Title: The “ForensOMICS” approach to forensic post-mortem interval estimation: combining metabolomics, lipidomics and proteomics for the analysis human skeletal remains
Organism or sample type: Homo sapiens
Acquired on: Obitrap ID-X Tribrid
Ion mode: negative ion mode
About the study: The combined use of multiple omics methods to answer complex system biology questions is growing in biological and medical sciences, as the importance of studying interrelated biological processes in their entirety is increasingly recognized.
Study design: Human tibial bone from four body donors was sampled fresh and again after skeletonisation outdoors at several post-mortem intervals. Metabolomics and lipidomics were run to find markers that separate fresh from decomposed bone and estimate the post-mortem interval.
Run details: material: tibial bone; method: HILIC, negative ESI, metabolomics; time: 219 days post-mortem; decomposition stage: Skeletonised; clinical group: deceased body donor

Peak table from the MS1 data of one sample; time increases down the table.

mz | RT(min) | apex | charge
520.195 | 1.78 | 3.6e4 | -
379.209 | 1.78 | 3.4e4 | -
443.206 | 1.78 | 3.0e4 | -
638.277 | 1.79 | 1.5e5 | 1
712.269 | 1.79 | 1.1e5 | 1
375.273 | 1.79 | 8.4e4 | -
535.364 | 1.79 | 8.3e4 | 1
500.100 | 1.79 | 8.0e4 | -
444.143 | 1.79 | 7.2e4 | -
743.511 | 1.79 | 4.8e4 | -
473.170 | 1.79 | 4.5e4 | -
629.425 | 1.79 | 4.2e4 | -
596.287 | 1.79 | 3.8e4 | -
605.440 | 1.79 | 3.4e4 | -
455.114 | 1.79 | 3.4e4 | -
621.380 | 1.79 | 3.0e4 | -
495.331 | 1.79 | 3.0e4 | -
703.408 | 1.79 | 2.8e4 | -
596.190 | 1.79 | 2.8e4 | -
792.856 | 1.79 | 2.7e4 | -
377.194 | 1.79 | 2.7e4 | -
463.325 | 1.80 | 1.4e5 | -
656.882 | 1.80 | 1.2e5 | -
504.201 | 1.80 | 1.2e5 | 1
420.281 | 1.80 | 1.0e5 | -
736.135 | 1.80 | 7.7e4 | -
569.100 | 1.80 | 7.4e4 | -
408.105 | 1.80 | 7.0e4 | -
724.870 | 1.80 | 5.6e4 | -
715.479 | 1.80 | 5.4e4 | -
662.948 | 1.80 | 4.4e4 | -
787.283 | 1.80 | 4.3e4 | -
499.235 | 1.80 | 4.3e4 | -
472.138 | 1.80 | 4.2e4 | -
442.892 | 1.80 | 4.1e4 | -
611.307 | 1.80 | 3.8e4 | -
404.106 | 1.80 | 3.6e4 | -
354.029 | 1.80 | 3.6e4 | -
538.890 | 1.80 | 3.4e4 | -
578.866 | 1.80 | 3.3e4 | -
611.361 | 1.80 | 3.2e4 | -
687.448 | 1.80 | 2.9e4 | -
651.103 | 1.81 | 9.7e4 | -
501.113 | 1.81 | 9.2e4 | -
757.526 | 1.81 | 8.3e4 | -
493.317 | 1.81 | 7.4e4 | -
580.122 | 1.81 | 7.3e4 | -
463.115 | 1.81 | 5.8e4 | -
654.232 | 1.81 | 5.1e4 | -
540.888 | 1.81 | 5.1e4 | -
618.307 | 1.81 | 5.0e4 | -
578.201 | 1.81 | 4.9e4 | -
374.276 | 1.81 | 4.3e4 | -
639.196 | 1.81 | 4.2e4 | -
650.865 | 1.81 | 4.1e4 | -
366.086 | 1.81 | 3.6e4 | -
558.999 | 1.81 | 3.5e4 | -
517.087 | 1.81 | 3.4e4 | -
542.885 | 1.81 | 3.3e4 | -
375.254 | 1.81 | 3.2e4 | -
646.854 | 1.81 | 2.9e4 | -
522.211 | 1.82 | 1.5e5 | 1
397.224 | 1.82 | 7.8e4 | -
487.204 | 1.82 | 7.7e4 | -
683.249 | 1.82 | 6.8e4 | -
475.325 | 1.82 | 6.4e4 | -
740.844 | 1.82 | 6.3e4 | -
377.002 | 1.82 | 5.6e4 | -
610.303 | 1.82 | 5.2e4 | -
381.112 | 1.82 | 4.6e4 | -
639.395 | 1.82 | 4.6e4 | -
502.185 | 1.82 | 4.6e4 | -
433.219 | 1.82 | 4.4e4 | -
411.122 | 1.82 | 3.9e4 | -
462.328 | 1.82 | 3.9e4 | -
358.991 | 1.82 | 3.8e4 | -
376.138 | 1.82 | 3.6e4 | -
678.284 | 1.82 | 3.6e4 | -
419.169 | 1.82 | 3.5e4 | -
354.169 | 1.82 | 3.5e4 | -
744.428 | 1.82 | 3.4e4 | -
445.146 | 1.82 | 3.2e4 | -
671.435 | 1.82 | 3.1e4 | -
412.119 | 1.83 | 1.5e5 | 1
583.116 | 1.83 | 1.4e5 | 1
372.180 | 1.83 | 1.1e5 | 1
559.022 | 1.83 | 8.3e4 | -
531.103 | 1.83 | 7.2e4 | -
843.240 | 1.83 | 6.5e4 | 1
458.878 | 1.83 | 5.6e4 | -
464.328 | 1.83 | 4.8e4 | -
688.830 | 1.83 | 4.4e4 | -
701.464 | 1.83 | 4.1e4 | -
746.442 | 1.83 | 4.1e4 | -
625.379 | 1.83 | 3.7e4 | -
431.030 | 1.83 | 3.5e4 | -
629.211 | 1.83 | 2.9e4 | -
383.241 | 1.83 | 2.7e4 | -
454.110 | 1.84 | 1.4e5 | -
402.109 | 1.84 | 1.4e5 | 1
